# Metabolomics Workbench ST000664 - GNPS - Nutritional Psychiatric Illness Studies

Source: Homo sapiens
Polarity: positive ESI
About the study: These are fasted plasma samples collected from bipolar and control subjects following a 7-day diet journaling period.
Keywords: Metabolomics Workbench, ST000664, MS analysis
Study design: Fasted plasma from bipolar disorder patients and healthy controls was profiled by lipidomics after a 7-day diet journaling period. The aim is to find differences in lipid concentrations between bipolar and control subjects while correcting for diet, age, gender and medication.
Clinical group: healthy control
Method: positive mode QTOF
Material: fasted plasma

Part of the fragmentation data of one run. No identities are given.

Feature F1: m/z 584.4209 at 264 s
1) 160.0878:13
2) 195.0347:49
3) 196.0407:42
4) 371.2237:13
5) 372.0580:61
6) 389.0741:16
7) 390.0716:27
8) 566.0920:15
9) 567.4382:16
10) 584.4270:100

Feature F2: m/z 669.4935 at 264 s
1) 146.9793:1
2) 446.4354:1
3) 486.4224:24
4) 610.4144:30
5) 611.4531:1
6) 669.4907:100

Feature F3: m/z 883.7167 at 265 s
1) 117.0916:3
2) 175.1330:7
3) 233.1731:6
4) 291.2188:5
5) 349.2578:4
6) 407.2966:2
7) 599.4334:100
8) 866.6914:28
9) 883.7156:77

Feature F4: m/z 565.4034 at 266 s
1) 116.9678:3
2) 195.0352:26
3) 268.9494:3
4) 283.2103:3
5) 310.9992:5
6) 329.0074:13
7) 353.0443:4
8) 371.0534:100
9) 485.3472:2
10) 565.4022:31

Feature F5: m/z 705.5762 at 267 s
1) 184.0727:100
2) 339.2649:11
3) 414.2990:76
4) 463.3177:6
5) 647.5068:15
6) 670.5317:32
7) 687.5380:10
8) 688.4242:5
9) 688.5178:10
10) 688.5649:10

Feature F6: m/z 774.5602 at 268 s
1) 184.0728:22
2) 756.5510:50
3) 772.0718:1
4) 774.5559:100

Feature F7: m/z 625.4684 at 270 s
1) 59.0626:12
2) 116.9679:2
3) 195.0355:15
4) 195.0602:1
5) 219.1760:1
6) 237.0827:42
7) 371.0563:5
8) 431.1125:17
9) 608.2874:4
10) 625.4700:100

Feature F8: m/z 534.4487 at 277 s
1) 100.1130:18
2) 116.9696:15
3) 195.0357:100
4) 196.0394:47
5) 197.0398:22
6) 376.2932:6
7) 435.3461:45
8) 435.3731:6
9) 474.2666:12
10) 534.4495:54

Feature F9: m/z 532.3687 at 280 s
1) 116.9683:10
2) 134.9780:2
3) 195.0356:100
4) 532.3708:11

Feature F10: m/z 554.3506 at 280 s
1) 217.0158:100
2) 223.0651:10
3) 267.0020:7
4) 281.0575:15
5) 297.0692:4
6) 355.0750:25
7) 360.3225:15
8) 371.0967:30
9) 495.1948:11
10) 537.4803:5

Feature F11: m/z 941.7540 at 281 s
1) 117.0916:3
2) 175.1326:6
3) 233.1731:5
4) 291.2170:4
5) 349.2602:4
6) 407.2942:2
7) 657.4733:100
8) 924.7352:23
9) 941.7586:78

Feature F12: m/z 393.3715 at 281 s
1) 109.1009:36
2) 149.0229:40
3) 150.0267:18
4) 151.0311:11
5) 195.0345:9
6) 302.1811:10
7) 332.9824:6
8) 333.1274:6
9) 376.2578:100
10) 393.3713:38

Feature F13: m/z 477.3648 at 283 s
1) 213.1640:5
2) 215.1435:13
3) 223.0516:22
4) 243.1751:5
5) 271.2048:24
6) 279.1137:37
7) 305.0327:22
8) 335.1777:62
9) 361.0967:47
10) 417.1597:100

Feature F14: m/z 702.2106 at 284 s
1) 223.0648:13
2) 266.9965:13
3) 281.0486:16
4) 341.0200:26
5) 355.0696:63
6) 371.1023:60
7) 429.0893:37
8) 445.1205:42
9) 643.2869:18
10) 702.2150:100

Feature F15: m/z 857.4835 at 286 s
1) 116.9686:3
2) 195.0360:20
3) 219.1760:2
4) 237.0829:100
5) 275.0825:2
6) 361.0987:3
7) 579.2545:3
8) 643.2845:2
9) 797.4285:31
10) 857.4806:24

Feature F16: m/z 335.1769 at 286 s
1) 110.0956:4
2) 223.0519:9
3) 256.9671:3
4) 271.2061:16
5) 277.1406:13
6) 279.1118:10
7) 283.1494:21
8) 318.2088:14
9) 335.1774:100

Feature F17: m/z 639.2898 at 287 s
1) 335.1776:9
2) 336.1811:10
3) 453.1230:9
4) 454.1265:12
5) 509.1847:22
6) 510.1876:34
7) 565.2477:11
8) 566.2496:39
9) 621.3085:11
10) 622.3104:100

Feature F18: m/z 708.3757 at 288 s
1) 88.0772:10
2) 509.1882:2
3) 565.2476:1
4) 621.3081:14
5) 706.1075:1
6) 708.3786:100

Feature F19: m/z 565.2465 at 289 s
1) 215.1414:3
2) 223.0520:19
3) 241.0623:2
4) 271.2066:3
5) 279.1145:11
6) 335.1772:7
7) 397.0595:4
8) 453.1182:20
9) 509.1835:71
10) 565.2449:100

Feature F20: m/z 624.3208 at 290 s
1) 223.0532:2
2) 337.1826:2
3) 455.1276:4
4) 456.1298:3
5) 510.1868:2
6) 511.1931:13
7) 512.1929:17
8) 567.2560:6
9) 568.2553:15
10) 624.3166:100

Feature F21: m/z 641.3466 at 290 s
1) 455.1266:3
2) 456.1298:3
3) 510.1886:2
4) 511.1897:11
5) 512.1927:16
6) 567.2516:6
7) 568.2551:16
8) 623.3159:6
9) 624.3179:100
10) 641.3441:16

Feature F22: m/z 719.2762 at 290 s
1) 125.0007:1
2) 184.0733:49
3) 367.0909:1
4) 463.3260:2
5) 659.2671:1
6) 677.2424:2
7) 701.5594:4
8) 716.9720:1
9) 719.2759:100

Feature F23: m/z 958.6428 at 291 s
1) 337.1481:2
2) 338.3411:13
3) 509.1779:6
4) 509.2001:5
5) 565.2465:13
6) 621.3071:100
7) 719.2758:4
8) 958.6370:38

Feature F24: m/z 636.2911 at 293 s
1) 265.0999:5
2) 281.0902:2
3) 321.1666:3
4) 337.1584:11
5) 533.2318:3
6) 563.2238:2
7) 619.2939:100
8) 621.3040:14
9) 636.2940:2

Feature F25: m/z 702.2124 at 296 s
1) 184.0733:28
2) 223.0646:14
3) 281.0513:20
4) 341.0182:30
5) 355.0695:68
6) 371.1013:58
7) 429.0881:43
8) 445.1192:41
9) 643.2921:15
10) 702.2123:100

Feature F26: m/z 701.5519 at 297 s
1) 184.0734:22
2) 185.0744:4
3) 186.0778:5
4) 641.2656:11
5) 643.2964:35
6) 683.2559:2
7) 683.5197:3
8) 683.5863:2
9) 683.6211:2
10) 701.5509:100

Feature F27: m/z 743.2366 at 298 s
1) 59.0633:14
2) 184.0741:7
3) 594.9054:2
4) 621.4133:2
5) 623.4296:7
6) 683.4255:3
7) 683.4762:3
8) 726.5269:4
9) 726.5383:2
10) 743.2365:100

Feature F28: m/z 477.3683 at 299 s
1) 59.0628:72
2) 213.1634:3
3) 279.1212:5
4) 305.0412:4
5) 335.1754:4
6) 361.0978:4
7) 417.1607:13
8) 417.3015:4
9) 445.3761:5
10) 477.3691:100

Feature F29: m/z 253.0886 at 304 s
1) 59.0633:27
2) 88.9375:2
3) 114.9528:3
4) 116.9686:67
5) 134.9797:6
6) 152.9907:3
7) 195.0367:100
8) 253.0894:7

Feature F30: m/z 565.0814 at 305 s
1) 116.9688:2
2) 195.0357:26
3) 268.9512:2
4) 310.9963:6
5) 329.0057:14
6) 353.0396:4
7) 371.0551:100
8) 565.0876:12

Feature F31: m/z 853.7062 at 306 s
1) 117.0921:4
2) 175.1340:8
3) 233.1761:8
4) 291.2197:5
5) 349.2587:4
6) 541.3934:100
7) 836.6801:34
8) 853.7122:72

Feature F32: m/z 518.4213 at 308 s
1) 55.0566:7
2) 100.1116:37
3) 327.3210:10
4) 406.2300:13
5) 431.3442:30
6) 460.4052:9
7) 460.4461:6
8) 483.3750:23
9) 501.3788:9
10) 518.4215:100

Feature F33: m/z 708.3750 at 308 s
1) 88.0764:12
2) 184.0742:19
3) 227.1951:2
4) 514.4780:5
5) 621.2908:8
6) 621.3054:3
7) 621.3274:12
8) 648.4135:3
9) 676.5533:2
10) 708.3761:100

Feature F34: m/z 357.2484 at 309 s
1) 86.0953:5
2) 118.9224:6
3) 162.9467:37
4) 195.0305:4
5) 222.0160:6
6) 236.2432:12
7) 294.2114:6
8) 340.2611:6
9) 348.2395:33
10) 357.2496:100

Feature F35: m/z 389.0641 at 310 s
1) 116.9679:28
2) 134.9792:4
3) 195.0363:100
4) 371.0539:21
5) 389.0669:6

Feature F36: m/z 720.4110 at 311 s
1) 100.1135:11
2) 184.0703:9
3) 466.3436:3
4) 514.4587:26
5) 514.4859:6
6) 617.3947:11
7) 621.3126:30
8) 638.4431:36
9) 697.4886:3
10) 720.4116:100

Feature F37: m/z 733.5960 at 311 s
1) 184.0738:35
2) 675.5410:100
3) 733.5898:12

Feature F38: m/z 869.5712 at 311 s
1) 184.0733:22
2) 675.5417:100
3) 869.5718:18

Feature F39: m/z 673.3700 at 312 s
1) 184.0723:100
2) 184.0888:24
3) 195.0332:8
4) 459.2824:37
5) 460.2961:37
6) 461.4005:50
7) 476.0005:13
8) 513.4304:79
9) 531.4769:27
10) 560.0668:27

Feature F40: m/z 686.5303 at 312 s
1) 184.0741:39
2) 514.4549:24
3) 514.4908:2
4) 638.4473:45
5) 639.4391:2
6) 639.4814:2
7) 645.2689:3
8) 675.5453:100
9) 676.5455:5
10) 686.5258:27

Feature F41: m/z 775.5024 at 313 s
1) 184.0721:11
2) 444.2164:6
3) 475.2589:4
4) 503.2853:16
5) 676.5505:4
6) 713.4709:9
7) 713.5031:20
8) 716.4224:7
9) 731.5018:12
10) 775.5117:100

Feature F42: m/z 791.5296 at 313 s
1) 184.0754:31
2) 337.2642:8
3) 492.4832:18
4) 597.4299:10
5) 638.4468:21
6) 654.4233:16
7) 694.4928:22
8) 694.5243:100
9) 694.5560:32
10) 791.5349:11

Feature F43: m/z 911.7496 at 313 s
1) 117.0926:3
2) 175.1353:6
3) 233.1739:5
4) 291.2150:4
5) 407.2920:2
6) 597.5403:3
7) 599.4319:100
8) 675.5526:3
9) 894.7291:29
10) 911.7498:76

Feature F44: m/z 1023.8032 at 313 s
1) 184.0703:11
2) 184.0797:5
3) 514.4523:14
4) 638.4563:7
5) 638.4868:5
6) 675.5376:65
7) 675.5715:16
8) 697.5198:100
9) 829.5497:4
10) 1023.8149:19

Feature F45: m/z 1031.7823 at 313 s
1) 514.4799:2
2) 584.2722:5
3) 664.9764:2
4) 694.4996:4
5) 694.5258:12
6) 697.5236:6
7) 837.4541:1
8) 837.4888:4
9) 837.5208:3
10) 1031.7810:100

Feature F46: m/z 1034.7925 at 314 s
1) 514.4590:14
2) 514.4911:4
3) 638.4513:22
4) 697.5256:100
5) 697.5776:5
6) 698.5016:4
7) 698.5363:7
8) 699.4034:4
9) 840.5917:4
10) 1034.7904:34

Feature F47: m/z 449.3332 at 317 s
1) 59.0633:100
2) 116.9672:29
3) 167.0984:14
4) 195.0448:21
5) 255.0934:13
6) 301.1354:15
7) 419.2431:64
8) 419.2520:35
9) 419.7755:17
10) 449.3265:46

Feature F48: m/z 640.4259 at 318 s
1) 165.0900:35
2) 195.0345:95
3) 429.3722:27
4) 446.4077:13
5) 455.1130:11
6) 511.1962:20
7) 566.2714:27
8) 567.2476:9
9) 623.3195:100
10) 640.4315:63

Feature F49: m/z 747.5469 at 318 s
1) 59.0618:2
2) 184.0744:52
3) 185.0750:5
4) 262.2505:14
5) 564.4728:23
6) 644.4335:9
7) 689.4989:8
8) 689.5477:17
9) 689.5749:6
10) 747.5387:100

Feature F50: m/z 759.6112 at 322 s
1) 184.0740:33
2) 701.5586:100
3) 759.6088:15

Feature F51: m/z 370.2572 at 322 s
1) 118.9198:4
2) 162.9465:29
3) 180.9590:5
4) 222.0207:6
5) 240.0274:2
6) 262.2518:19
7) 264.2611:4
8) 353.3397:7
9) 361.2542:31
10) 370.2562:100

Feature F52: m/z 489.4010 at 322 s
1) 59.0627:34
2) 195.0328:32
3) 237.0823:100
4) 295.1403:21
5) 431.1205:21

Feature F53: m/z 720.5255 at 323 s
1) 100.1128:2
2) 184.0710:6
3) 280.2587:1
4) 500.4828:10
5) 518.4877:8
6) 621.3354:1
7) 650.4316:1
8) 690.9888:5
9) 718.2138:1
10) 720.5313:100

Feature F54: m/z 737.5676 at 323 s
1) 184.0737:100
2) 185.0735:7
3) 543.4028:8
4) 579.5323:7
5) 678.4680:4
6) 679.5024:71

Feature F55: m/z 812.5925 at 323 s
1) 184.0729:17
2) 627.5206:3
3) 754.5382:100
4) 794.5859:3

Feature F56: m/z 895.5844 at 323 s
1) 184.0738:21
2) 701.5607:100
3) 895.5862:17

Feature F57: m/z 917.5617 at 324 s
1) 540.4767:5
2) 664.4662:10
3) 664.4925:3
4) 723.5433:100
5) 917.5710:13

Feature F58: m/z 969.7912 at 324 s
1) 175.1320:6
2) 233.1750:9
3) 291.2151:4
4) 407.2965:5
5) 657.4777:100
6) 723.5092:3
7) 761.5074:3
8) 845.4741:3
9) 952.7639:37
10) 969.7929:98

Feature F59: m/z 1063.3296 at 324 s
1) 184.0729:28
2) 664.4434:14
3) 699.5389:10
4) 701.5613:100
5) 702.5414:15
6) 702.5620:18
7) 702.5807:9
8) 723.5378:79
9) 724.5474:34
10) 1063.3229:33

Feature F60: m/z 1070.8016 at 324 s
1) 429.3699:4
2) 680.3662:1
3) 720.5344:9
4) 720.5584:3
5) 723.5757:1
6) 724.5425:6
7) 812.0535:1
8) 812.5603:1
9) 1012.7412:2
10) 1070.8057:100

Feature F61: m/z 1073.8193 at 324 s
1) 540.4572:3
2) 582.2587:2
3) 583.2457:3
4) 664.4361:3
5) 664.4667:23
6) 723.5394:100
7) 724.5230:3
8) 724.5696:4

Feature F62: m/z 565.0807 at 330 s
1) 116.9691:3
2) 195.0366:22
3) 268.9503:2
4) 310.9992:4
5) 329.0095:13
6) 353.0431:3
7) 371.0547:100
8) 565.0808:9

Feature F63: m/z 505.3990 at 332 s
1) 59.0630:100
2) 178.1052:2
3) 195.0384:7
4) 445.3581:5

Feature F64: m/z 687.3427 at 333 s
1) 184.0704:73
2) 184.0847:73
3) 195.0379:100

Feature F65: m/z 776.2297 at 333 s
1) 184.0736:31
2) 281.0511:20
3) 341.0213:18
4) 355.0694:56
5) 371.1021:48
6) 429.0909:22
7) 445.1184:22
8) 503.1070:15
9) 741.1998:17
10) 776.2282:100

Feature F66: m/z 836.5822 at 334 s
1) 184.0722:10
2) 651.5212:2
3) 778.5361:100
4) 836.5915:24

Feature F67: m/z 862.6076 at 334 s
1) 184.0731:10
2) 804.5515:100
3) 862.5982:17

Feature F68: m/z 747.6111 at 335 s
1) 184.0739:46
2) 689.5558:100
3) 729.5912:3

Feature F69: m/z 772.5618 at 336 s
1) 184.0741:98
2) 496.3435:4
3) 529.4718:6
4) 589.4969:6
5) 653.4595:7
6) 653.4864:15
7) 711.5493:18
8) 712.5417:100
9) 714.5139:9
10) 714.5735:7

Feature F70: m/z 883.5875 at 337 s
1) 184.0740:20
2) 671.5574:3
3) 689.5596:100
4) 776.5184:3
5) 825.5958:5
6) 883.5936:22

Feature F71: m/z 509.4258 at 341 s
1) 59.0628:88
2) 195.0341:81
3) 262.2510:100
4) 263.2343:13
5) 263.2514:20
6) 315.2776:29
7) 449.0028:94
8) 451.3670:43
9) 491.4662:51
10) 492.4334:18

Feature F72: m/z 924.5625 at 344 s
1) 184.0728:10
2) 730.5364:100
3) 924.5659:26

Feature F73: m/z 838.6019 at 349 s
1) 184.0739:14
2) 780.5549:100
3) 838.6025:20

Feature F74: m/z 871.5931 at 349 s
1) 88.0762:3
2) 184.0757:10
3) 703.5645:8
4) 703.6026:3
5) 725.5556:6
6) 756.5657:8
7) 784.5753:3
8) 811.5314:3
9) 813.5565:4
10) 871.6053:100

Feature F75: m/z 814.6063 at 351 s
1) 184.0738:15
2) 756.5530:100
3) 814.6048:18

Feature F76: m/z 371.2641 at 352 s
1) 162.9477:30
2) 222.0250:9
3) 239.1420:8
4) 241.2078:10
5) 264.2650:19
6) 268.2631:8
7) 354.3733:8
8) 362.2551:13
9) 362.2718:10
10) 371.2667:100

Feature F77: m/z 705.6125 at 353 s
1) 86.0984:2
2) 125.0009:5
3) 184.0745:100
4) 185.0774:51
5) 186.0790:25
6) 687.5698:9
7) 703.3132:4

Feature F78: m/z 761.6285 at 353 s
1) 184.0744:30
2) 703.5744:100
3) 761.6224:15

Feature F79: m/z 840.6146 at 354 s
1) 184.0740:12
2) 781.5566:7
3) 782.5640:100
4) 840.6153:16

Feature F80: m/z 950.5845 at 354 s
1) 184.0741:10
2) 756.5524:100
3) 950.5801:24

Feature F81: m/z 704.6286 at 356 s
1) 86.0987:4
2) 125.0009:9
3) 184.0744:100
4) 184.8510:3
5) 184.9639:7
6) 185.0766:39
7) 686.5665:15
8) 702.3226:8

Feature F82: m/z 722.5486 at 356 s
1) 184.0745:4
2) 280.2646:1
3) 502.4967:9
4) 520.5049:8
5) 521.5057:1
6) 652.4504:1
7) 682.4495:4
8) 693.0089:7
9) 693.5091:2
10) 722.5448:100

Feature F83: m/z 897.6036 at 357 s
1) 184.0744:21
2) 703.5740:100
3) 897.5984:19

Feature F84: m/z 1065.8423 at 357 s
1) 184.0741:17
2) 542.4932:4
3) 666.4930:15
4) 703.5756:100
5) 704.5803:6
6) 723.2391:2
7) 725.5522:69
8) 726.5900:3
9) 782.5800:4
10) 1065.8420:28

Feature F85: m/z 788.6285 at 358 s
1) 184.0736:26
2) 502.3290:1
3) 599.5154:2
4) 603.5363:9
5) 647.4942:20
6) 729.4944:1
7) 730.5389:4
8) 770.6102:1
9) 782.5644:6
10) 788.6226:100

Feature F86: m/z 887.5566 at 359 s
1) 341.3048:11
2) 622.4972:3
3) 627.5346:100
4) 746.4689:6
5) 746.5090:4
6) 804.5194:3
7) 805.4994:4
8) 805.5553:52
9) 805.6188:3
10) 887.5521:83

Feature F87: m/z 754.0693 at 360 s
1) 184.0727:100
2) 542.4968:16
3) 666.4846:20
4) 703.5776:57
5) 706.5303:42
6) 707.5364:58
7) 708.5323:22
8) 725.5492:87
9) 745.4730:22
10) 746.5884:8

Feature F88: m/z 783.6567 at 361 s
1) 86.0981:3
2) 125.0006:8
3) 184.0742:100
4) 184.9627:3
5) 185.0766:40
6) 503.3305:2
7) 520.3397:2
8) 521.3418:4
9) 781.0635:16

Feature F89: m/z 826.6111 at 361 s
1) 184.0742:21
2) 768.5513:100
3) 782.5857:2
4) 808.5688:2

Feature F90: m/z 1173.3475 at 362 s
1) 184.0766:8
2) 729.6069:4
3) 757.5672:13
4) 782.5671:100
5) 783.5384:4
6) 783.5749:26
7) 784.5840:9
8) 804.5455:7
9) 805.5545:6
10) 806.5610:9

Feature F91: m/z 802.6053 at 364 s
1) 184.0732:20
2) 219.1743:6
3) 220.1778:3
4) 619.4687:20
5) 743.4619:19
6) 744.5538:100

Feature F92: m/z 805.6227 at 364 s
1) 146.9813:8
2) 184.0733:44
3) 600.5080:18
4) 621.4836:13
5) 622.4877:91
6) 745.4785:9
7) 746.4808:100
8) 802.9635:5

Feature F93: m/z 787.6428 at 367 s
1) 184.0742:28
2) 668.5041:2
3) 727.5700:17
4) 729.5903:100

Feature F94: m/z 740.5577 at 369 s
1) 184.0732:15
2) 557.5033:1
3) 599.5001:52
4) 681.4987:2
5) 740.5522:100

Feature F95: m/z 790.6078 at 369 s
1) 184.0744:16
2) 369.3525:8
3) 404.3881:2
4) 732.5524:100
5) 790.5988:20

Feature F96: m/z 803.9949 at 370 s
1) 184.0742:72
2) 185.0770:9
3) 599.5232:3
4) 621.4924:11
5) 745.4759:13
6) 745.5723:5
7) 782.5635:75
8) 783.5700:100
9) 784.5545:18
10) 784.5828:31

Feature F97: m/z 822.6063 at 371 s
1) 184.0735:21
2) 764.5532:48
3) 806.5701:6
4) 822.5987:100

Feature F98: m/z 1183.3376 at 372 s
1) 184.0737:20
2) 717.5920:55
3) 718.5924:32
4) 732.5585:19
5) 754.5331:36
6) 806.5685:93
7) 807.5781:33
8) 828.5493:100
9) 829.5580:25
10) 1183.3281:48

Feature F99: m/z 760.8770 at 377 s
1) 86.0977:3
2) 125.0001:8
3) 184.0733:100
4) 185.0759:55
5) 186.0777:32
6) 497.3420:2
7) 498.3430:2
8) 758.1379:13

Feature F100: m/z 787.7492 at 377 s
1) 184.0727:90
2) 185.0774:35
3) 186.0766:31
4) 187.0798:12
5) 758.5667:100
6) 759.5850:20
7) 782.5644:88
8) 783.5428:5
9) 783.5795:13

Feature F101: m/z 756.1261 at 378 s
1) 124.9997:3
2) 184.0732:100
3) 185.0732:5

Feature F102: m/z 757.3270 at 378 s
1) 124.9982:4
2) 184.0731:100
3) 185.0774:17
4) 186.0806:2
5) 502.3480:4

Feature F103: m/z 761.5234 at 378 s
1) 125.0002:3
2) 184.0743:100
3) 185.0771:49
4) 186.0787:37
5) 187.0806:6
6) 759.1333:9

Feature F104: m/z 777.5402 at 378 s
1) 184.0730:3
2) 478.3318:11
3) 502.3286:14
4) 503.3294:2
5) 575.5041:5
6) 649.4222:4
7) 664.2654:3
8) 758.5630:7
9) 761.5620:1
10) 777.5414:100

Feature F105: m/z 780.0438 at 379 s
1) 184.0736:52
2) 185.0768:6
3) 575.4988:3
4) 597.4852:11
5) 721.4749:13
6) 758.5670:70
7) 759.5715:100
8) 760.5735:50

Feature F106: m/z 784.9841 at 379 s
1) 125.0002:4
2) 184.0739:100
3) 185.0769:26
4) 186.0778:10
5) 782.0636:3

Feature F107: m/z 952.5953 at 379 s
1) 184.0739:11
2) 758.5687:100
3) 952.5967:24

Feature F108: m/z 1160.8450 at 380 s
1) 184.0729:16
2) 758.5656:100
3) 759.5735:47
4) 780.5483:84
5) 781.5559:55
6) 782.5688:65
7) 783.5743:12
8) 804.5505:49
9) 805.5569:28
10) 1160.8422:50

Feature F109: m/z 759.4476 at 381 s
1) 86.0980:5
2) 125.0006:11
3) 184.0732:100
4) 184.8509:6
5) 184.9624:7
6) 185.0752:35
7) 496.3375:3
8) 497.3426:6
9) 576.5033:4
10) 757.1391:21

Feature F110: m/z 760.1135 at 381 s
1) 86.0980:4
2) 125.0006:8
3) 184.0737:100
4) 185.0761:35
5) 186.0780:8
6) 757.1364:5
7) 758.1399:3

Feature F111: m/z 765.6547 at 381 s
1) 579.5333:18
2) 580.5369:33
3) 623.5033:7
4) 624.5076:100

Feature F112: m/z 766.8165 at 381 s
1) 184.0738:22
2) 580.5394:2
3) 581.5410:2
4) 625.5108:8
5) 758.5675:100

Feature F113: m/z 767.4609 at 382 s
1) 184.0740:27
2) 185.0766:3
3) 758.5672:100
4) 759.5717:67
5) 760.5787:3

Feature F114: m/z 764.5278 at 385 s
1) 184.0750:2
2) 579.5353:100
3) 623.5042:51
4) 764.5372:83

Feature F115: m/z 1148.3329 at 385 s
1) 184.0750:12
2) 746.5709:29
3) 758.5697:100
4) 759.5574:11
5) 780.5510:62
6) 781.5677:6
7) 784.5591:5
8) 784.5859:13
9) 785.5786:10
10) 1148.3403:29

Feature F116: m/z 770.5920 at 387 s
1) 184.0733:56
2) 185.0757:3
3) 579.5297:18
4) 580.5380:22
5) 581.5408:100
6) 753.5573:11
7) 758.5725:3
8) 760.5674:2

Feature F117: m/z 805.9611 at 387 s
1) 184.0737:71
2) 185.0772:6
3) 601.5212:4
4) 623.4987:14
5) 747.4982:14
6) 747.5682:36
7) 759.5682:4
8) 784.5829:86
9) 785.5884:100
10) 786.5853:29

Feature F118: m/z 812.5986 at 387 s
1) 184.0730:14
2) 185.0773:3
3) 186.0772:2
4) 187.0787:1
5) 341.3062:1
6) 627.5330:12
7) 629.4945:1
8) 753.4849:5
9) 754.5725:1
10) 812.5998:100
